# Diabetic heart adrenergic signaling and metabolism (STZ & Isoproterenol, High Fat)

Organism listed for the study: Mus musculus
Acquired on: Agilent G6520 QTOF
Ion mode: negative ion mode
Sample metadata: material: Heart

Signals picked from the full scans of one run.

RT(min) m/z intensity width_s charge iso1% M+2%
9.91 258.849 1.0e3 46 - - -
9.91 388.135 9.0e2 10 - - -
9.91 288.067 8.9e2 14 - - -
9.91 195.035 8.0e2 13 - - -
9.91 312.906 7.3e2 14 - - -
9.93 367.246 1.5e3 47 1 33 52
9.93 288.910 1.5e3 13 - - -
9.93 152.885 1.2e3 10 - - -
9.93 261.058 9.2e2 53 - - -
9.95 233.926 1.3e3 15 - - -
9.95 421.226 1.1e3 35 - - -
9.95 234.923 1.0e3 17 - - -
9.95 288.070 8.4e2 30 - - -
9.95 829.287 7.7e2 65 - - -
9.96 199.806 1.2e3 49 - - -
9.96 135.896 1.0e3 59 - - -
9.96 331.097 1.0e3 32 - - -
9.96 174.955 1.0e3 41 - - -
9.98 161.843 1.2e3 62 - - -
9.98 250.983 7.0e2 41 - - -
10.00 248.046 1.1e3 30 - - -
10.00 329.095 1.1e3 70 - - -
10.01 195.908 7.8e2 55 - - -
10.06 234.999 8.8e2 9 - - -
10.06 156.953 7.1e2 24 - - -
10.08 198.960 8.7e2 18 - - -
10.08 157.124 6.8e2 17 - - -
10.10 177.042 1.0e3 32 - - -
10.10 316.066 8.3e2 43 - - -
10.13 275.103 1.2e3 10 - - -
10.13 406.156 8.7e2 13 - - -
10.14 316.061 6.9e2 8 - - -
10.16 326.034 9.4e2 31 - - -
10.16 388.138 8.8e2 10 - - -
10.19 691.978 9.5e2 145 - - -
10.19 193.058 7.1e2 29 - - -
10.21 275.108 1.1e3 35 - - -
10.21 472.248 9.5e2 23 - - -
10.21 461.274 7.6e2 32 - - -
10.21 489.278 7.0e2 9 - - -
10.23 283.267 1.4e3 14 - - -
10.23 238.885 7.1e2 8 - - -
10.24 317.096 1.1e3 40 - - -
10.24 291.100 8.5e2 5 - - -
10.24 228.933 7.3e2 40 - - -
10.24 372.135 6.9e2 24 - - -
10.26 246.899 1.4e3 54 - - -
10.26 164.979 8.3e2 23 - - -
10.26 253.020 7.0e2 8 - - -
10.26 402.139 7.0e2 37 - - -
10.28 289.062 1.4e3 23 - - -
10.29 233.040 1.3e3 8 - - -
10.29 470.256 8.0e2 30 - - -
10.31 172.832 7.9e2 32 - - -
10.31 156.955 6.8e2 7 - - -
10.33 388.132 1.0e3 27 - - -
10.33 120.038 8.2e2 27 - - -
10.33 415.178 7.4e2 17 - - -
10.33 174.958 7.2e2 8 - - -
10.34 288.906 9.7e2 10 - - -
10.34 198.956 9.3e2 16 - - -
10.34 318.149 7.2e2 26 - - -
10.34 261.057 7.2e2 19 - - -
10.36 288.067 9.0e2 12 - - -
10.36 275.055 7.0e2 14 - - -
10.38 470.252 7.6e2 6 - - -
10.39 180.928 1.3e3 54 - - -
10.39 326.028 8.6e2 9 - - -
10.39 521.108 8.0e2 13 - - -
10.41 276.054 1.4e3 10 - - -
10.43 599.234 8.4e2 45 - - -
10.44 196.905 7.8e2 34 - - -
10.44 172.834 7.6e2 7 - - -
10.48 248.049 8.6e2 32 - - -
10.48 200.893 7.9e2 8 - - -
10.48 489.283 7.4e2 11 - - -
10.49 486.252 7.5e2 38 - - -
10.51 501.260 8.4e2 27 - - -
10.51 258.851 7.7e2 7 - - -
10.53 515.282 9.2e2 31 - - -
10.53 341.031 7.5e2 10 - - -
10.54 276.050 1.3e3 15 - - -
10.54 155.949 7.9e2 19 - - -
10.56 432.265 7.9e2 55 - - -
10.58 263.007 7.3e2 53 - - -
10.59 234.923 8.2e2 9 - - -
10.59 195.909 7.0e2 14 - - -
10.61 134.973 7.0e2 30 - - -
10.61 445.230 6.9e2 8 - - -
10.63 233.047 1.3e3 19 - - -
10.63 176.904 6.9e2 7 - - -
10.64 329.098 9.4e2 9 - - -
10.64 255.824 7.2e2 23 - - -
10.68 489.274 9.1e2 13 - - -
10.69 291.103 8.1e2 18 - - -
10.69 389.125 8.0e2 43 - - -
10.69 473.265 7.0e2 8 - - -
10.71 248.045 1.1e3 9 - - -
10.71 331.105 9.4e2 43 - - -
10.73 258.848 8.2e2 12 - - -
10.73 346.095 8.2e2 14 - - -
10.73 198.955 7.2e2 22 - - -
10.74 316.067 9.0e2 6 - - -
10.74 288.070 8.9e2 24 - - -
10.74 521.112 8.1e2 34 - - -
10.74 447.265 7.9e2 21 - - -
10.74 503.273 7.8e2 28 - - -
10.76 402.140 7.7e2 18 - - -
10.76 332.108 7.1e2 11 - - -
10.77 289.068 9.8e2 9 - - -
10.77 234.925 9.7e2 11 - - -
10.77 192.070 8.7e2 75 - - -
10.77 156.952 8.2e2 18 - - -
10.79 211.080 1.5e3 148 - - -
10.79 261.058 7.7e2 66 - - -
10.79 200.889 7.2e2 15 - - -
10.79 372.136 6.9e2 17 - - -
10.79 174.954 6.9e2 26 - - -
10.81 180.927 9.0e2 23 - - -
10.82 263.008 8.7e2 8 - - -
10.84 326.033 1.2e3 38 - - -
10.84 176.898 8.3e2 43 - - -
10.84 390.133 7.6e2 24 - - -
10.84 253.016 7.1e2 33 - - -
10.86 196.904 7.3e2 15 - - -
10.87 984.997 7.3e2 18 - - -
10.89 290.071 7.9e2 17 - - -
10.89 406.165 7.8e2 12 - - -
10.92 248.973 1.1e3 9 - - -
10.92 489.282 1.0e3 19 - - -
10.92 198.958 9.1e2 43 - - -
10.92 463.272 8.0e2 27 - - -
10.92 193.054 7.8e2 11 - - -
10.94 465.137 9.0e2 8 - - -
10.94 219.845 7.0e2 13 - - -
10.97 390.128 8.7e2 9 - - -
10.99 136.938 1.3e3 6 - - -
11.01 966.000 1.5e3 251 - - -
11.01 233.044 9.4e2 10 - - -
11.01 255.822 7.7e2 11 - - -
11.01 291.097 7.3e2 26 - - -
11.01 304.062 7.3e2 9 - - -
11.02 444.136 9.7e2 41 - - -
11.02 421.224 7.5e2 11 - - -
11.02 444.238 7.1e2 32 - - -
11.04 177.043 1.1e3 20 - - -
11.04 503.269 1.1e3 12 - - -
11.04 520.113 8.2e2 40 - - -
11.04 192.072 8.2e2 25 - - -
11.04 415.177 7.5e2 20 - - -
11.04 290.070 6.8e2 7 - - -
11.06 248.047 1.3e3 29 - - -
11.06 406.158 8.3e2 24 - - -
11.07 285.101 1.0e3 21 - - -
11.07 346.094 9.7e2 10 - - -
11.07 288.071 8.7e2 11 - - -
11.07 638.214 6.9e2 32 - - -
11.09 304.065 7.3e2 15 - - -
11.11 275.107 8.7e2 20 - - -
11.12 517.284 8.4e2 6 - - -
11.14 248.976 1.0e3 14 - - -
11.14 195.907 7.3e2 37 - - -
11.14 361.190 7.1e2 17 - - -
11.16 275.055 7.8e2 41 - - -
11.16 180.931 7.5e2 33 - - -
11.17 192.069 8.4e2 12 - - -
11.17 515.278 8.2e2 4 - - -
11.17 290.073 6.9e2 7 - - -
11.17 1005.017 6.8e2 24 - - -
11.19 488.265 1.0e3 10 - - -
11.19 177.039 9.1e2 10 - - -
11.19 390.128 9.0e2 22 - - -
11.19 255.826 7.4e2 9 - - -
11.21 289.070 1.3e3 23 - - -
11.21 421.230 9.0e2 16 - - -
11.21 529.284 7.5e2 36 - - -
11.21 346.096 7.0e2 23 - - -
11.22 402.141 9.6e2 34 - - -
11.22 463.270 7.8e2 8 - - -
11.24 234.923 1.5e3 37 - - -
11.24 288.073 8.5e2 10 - - -
11.26 515.283 1.1e3 9 - - -
11.26 447.275 1.1e3 8 - - -
11.27 248.974 1.1e3 31 - - -
11.27 444.141 1.0e3 15 - - -
11.27 259.981 8.9e2 17 - - -
11.29 174.956 9.5e2 21 - - -
11.29 415.181 8.5e2 27 - - -
11.29 490.274 7.2e2 17 - - -
11.31 449.291 8.1e2 50 - - -
11.32 272.886 8.7e2 55 - - -
11.34 445.220 1.0e3 22 - - -
11.34 135.896 9.2e2 23 - - -
11.34 253.013 7.5e2 22 - - -
11.34 287.915 7.0e2 27 - - -
11.34 360.143 7.0e2 24 - - -
11.34 406.161 6.9e2 17 - - -
11.36 316.064 1.1e3 105 - - -
11.36 275.108 9.4e2 19 - - -
11.36 389.126 9.3e2 38 - - -
